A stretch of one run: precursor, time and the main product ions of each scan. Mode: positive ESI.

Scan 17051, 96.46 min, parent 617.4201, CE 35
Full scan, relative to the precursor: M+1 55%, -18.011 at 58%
Peak m/z:
207.246 220.976 225.207 233.148 235.198 273.257 299.230 300.277 331.331 363.263 377.387 409.249 413.321 431.410 432.419 525.564 559.602 575.513 581.571 582.451 599.488 600.476
intensity:
0.056 0.106 0.052 0.084 0.053 0.052 0.058 0.051 0.061 0.083 0.120 0.099 0.056 0.222 0.086 0.069 0.088 0.059 0.090 0.096 1.000 0.540

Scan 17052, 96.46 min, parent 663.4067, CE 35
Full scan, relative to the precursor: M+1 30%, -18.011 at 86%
Peak m/z:
239.168 385.256 409.273 445.464 447.476 459.456 490.804 495.468 515.685 551.282 563.368 569.382 581.716 601.209 603.355 605.515 607.494 609.493 617.454 644.558 645.690 646.830
intensity:
0.127 0.221 0.173 0.195 0.219 0.225 0.181 0.135 0.137 0.499 0.166 0.124 0.137 0.169 0.337 0.319 0.315 0.187 0.244 0.580 1.000 0.199

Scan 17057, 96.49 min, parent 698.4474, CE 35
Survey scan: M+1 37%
Peak m/z:
261.186 311.274 333.376 349.381 355.337 397.427 419.443 430.291 487.331 501.336 508.452 530.544 565.423 586.300 597.922 644.237 645.546 653.655 663.665 669.547 679.753 680.581
intensity:
0.169 0.247 0.182 0.288 0.173 0.175 0.166 0.231 0.172 0.867 0.231 0.224 0.254 0.283 0.188 0.200 0.501 0.269 0.267 0.275 1.000 0.763

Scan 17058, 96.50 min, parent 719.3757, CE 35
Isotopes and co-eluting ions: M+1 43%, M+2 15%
Peak m/z:
231.092 233.264 335.164 441.336 447.477 519.417 535.381 547.140 557.515 583.472 584.562 585.981 626.487 643.889 659.603 661.667 662.523 675.910 682.344 700.434 701.424 702.034
intensity:
0.095 0.093 0.088 0.818 0.104 0.219 0.262 0.085 0.102 0.118 1.000 0.084 0.105 0.165 0.095 0.108 0.093 0.076 0.087 0.647 0.508 0.134

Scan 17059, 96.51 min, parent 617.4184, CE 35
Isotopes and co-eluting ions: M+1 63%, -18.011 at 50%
Peak m/z:
221.156 225.122 235.096 273.147 275.297 287.306 299.300 311.239 331.289 377.346 409.463 431.303 449.176 524.338 525.487 541.429 559.530 571.444 575.525 581.526 598.503 599.528
intensity:
0.071 0.049 0.057 0.056 0.057 0.059 0.051 0.053 0.051 0.065 0.057 0.201 0.053 0.066 0.049 0.079 0.147 0.053 0.059 0.130 0.263 1.000

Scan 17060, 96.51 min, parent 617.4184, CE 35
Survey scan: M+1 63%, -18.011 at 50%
Peak m/z:
209.124 221.194 223.057 225.204 273.018 300.340 311.296 373.245 377.326 409.274 413.236 431.418 432.464 499.289 511.430 525.524 559.462 560.586 581.597 582.555 599.511 600.486
intensity:
0.059 0.074 0.059 0.068 0.047 0.044 0.046 0.045 0.099 0.064 0.046 0.222 0.049 0.062 0.047 0.085 0.132 0.049 0.138 0.094 1.000 0.481

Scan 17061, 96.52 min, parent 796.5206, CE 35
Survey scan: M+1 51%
Peak m/z:
329.685 469.468 495.428 505.719 507.618 634.441 644.692 709.323 710.585 721.242 722.421 737.808 738.629 746.410 752.656 753.470 766.852 777.957 778.771 779.786 783.634 796.511
intensity:
0.126 0.177 0.172 0.134 0.230 0.135 0.212 0.222 0.181 0.143 0.178 0.142 0.135 0.146 0.142 0.274 0.130 1.000 0.408 0.259 0.152 0.352

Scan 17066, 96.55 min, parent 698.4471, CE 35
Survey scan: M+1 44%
Peak m/z:
273.299 292.914 345.349 347.310 398.187 409.458 447.487 483.522 501.502 515.418 571.543 609.569 613.205 623.664 638.337 640.588 645.281 648.605 652.153 653.616 679.731 680.591
intensity:
0.209 0.154 0.205 0.303 0.136 0.160 0.314 0.290 1.000 0.285 0.151 0.291 0.161 0.207 0.235 0.195 0.177 0.202 0.347 0.158 0.470 0.910

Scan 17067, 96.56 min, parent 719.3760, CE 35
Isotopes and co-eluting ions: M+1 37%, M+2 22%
Peak m/z:
221.184 405.437 409.393 441.298 491.404 519.418 535.351 557.629 563.426 578.535 583.728 584.475 597.067 619.518 626.734 673.585 674.320 675.518 682.717 683.488 700.623 701.473
intensity:
0.136 0.075 0.096 1.000 0.112 0.266 0.358 0.113 0.087 0.074 0.152 0.456 0.092 0.080 0.072 0.079 0.112 0.079 0.075 0.073 0.552 0.373

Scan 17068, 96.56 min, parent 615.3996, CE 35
Peak m/z:
209.088 221.114 223.224 233.205 263.209 271.138 287.336 299.265 311.312 391.441 409.446 431.460 443.475 525.502 541.551 557.494 559.543 571.488 575.532 581.479 598.477 599.576
intensity:
0.062 0.101 0.045 0.051 0.046 0.045 0.067 0.067 0.054 0.081 0.053 0.116 0.066 0.084 0.067 0.073 0.139 0.046 0.066 0.201 0.372 1.000

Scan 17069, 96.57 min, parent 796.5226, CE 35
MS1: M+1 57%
Peak m/z:
343.120 389.716 411.471 468.841 477.785 502.285 507.308 516.624 533.491 558.540 614.548 626.029 650.006 658.919 716.369 717.155 736.455 737.625 738.728 760.950 778.444 779.557
intensity:
0.109 0.096 0.128 0.097 0.324 0.187 0.191 0.100 0.244 0.140 0.120 0.096 0.106 0.139 0.139 0.120 0.118 0.095 0.228 0.099 1.000 0.137

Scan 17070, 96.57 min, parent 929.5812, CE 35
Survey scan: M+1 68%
Peak m/z:
485.398 495.377 529.621 601.480 613.093 661.312 711.323 715.572 751.556 753.347 798.266 805.765 813.099 838.463 883.652 884.502 885.676 892.823 893.667 896.595 910.925 911.613
intensity:
0.052 0.065 0.054 0.052 0.056 0.062 0.071 0.064 0.077 0.050 0.084 0.085 0.066 0.078 0.172 1.000 0.288 0.065 0.064 0.074 0.214 0.560

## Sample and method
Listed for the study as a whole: Petroselinum crispum, blank sample
MS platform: LTQ-FT (Thermo Fisher Scientific)
Sample: cultivar: Paramount; organism: Petroselinum crispum; treatment: cultivation shelf grown, 15N labeled
Dataset: LC-MS analysis of parsley
